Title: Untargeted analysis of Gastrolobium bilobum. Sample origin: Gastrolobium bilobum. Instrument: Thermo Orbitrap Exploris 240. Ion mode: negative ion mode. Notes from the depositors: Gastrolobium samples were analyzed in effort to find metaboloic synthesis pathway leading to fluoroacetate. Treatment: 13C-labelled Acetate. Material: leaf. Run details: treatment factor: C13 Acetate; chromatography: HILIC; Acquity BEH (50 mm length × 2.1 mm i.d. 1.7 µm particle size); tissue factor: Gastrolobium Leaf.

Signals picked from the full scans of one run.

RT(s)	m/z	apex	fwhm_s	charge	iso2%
74	122.0248	6.7e4	2	-	-
74	224.9088	2.4e5	5	-	-
74	281.0514	1.3e5	4	-	-
74	165.0225	8.1e4	5	-	-
74	209.9189	6.0e4	2	-	-
74	478.1566	2.2e5	2	1	-
74	378.1040	1.1e5	2	-	-
74	361.1140	8.7e4	4	-	-
74	175.9812	5.5e4	5	-	-
74	188.9493	5.2e4	4	-	-
74	461.1665	1.4e5	2	1	-
74	272.9339	5.1e4	3	-	-
75	188.9331	1.4e5	9	-	-
75	194.9243	6.9e4	8	-	-
75	451.1371	4.9e4	1	-	-
75	353.8486	5.4e4	6	-	-
75	239.9035	1.1e5	4	-	-
75	311.1347	7.3e4	3	-	-
75	376.8125	6.7e4	3	-	-
75	210.8673	5.1e4	5	-	-
75	197.8082	5.1e4	3	-	-
75	506.1877	1.3e5	2	1	-
75	328.1251	7.5e4	3	-	-
75	489.1978	6.8e4	2	-	-
75	338.8593	5.6e4	5	-	-
75	307.8559	6.3e4	4	-	-
75	197.8898	2.9e5	5	-	-
75	188.8615	1.2e5	5	-	-
75	228.9996	8.0e4	1	-	-
75	189.0768	2.9e5	2	1	-
75	170.8708	1.5e5	4	-	-
75	124.9840	9.0e4	2	-	-
76	227.0538	3.5e5	1	-	-
76	227.0608	2.6e5	1	-	-
76	180.8996	2.0e5	5	-	-
76	450.1980	1.8e5	3	1	-
76	192.9287	1.6e5	7	-	-
76	199.8868	1.0e5	4	-	-
76	182.8967	7.6e4	3	-	-
76	153.9000	6.7e4	3	-	-
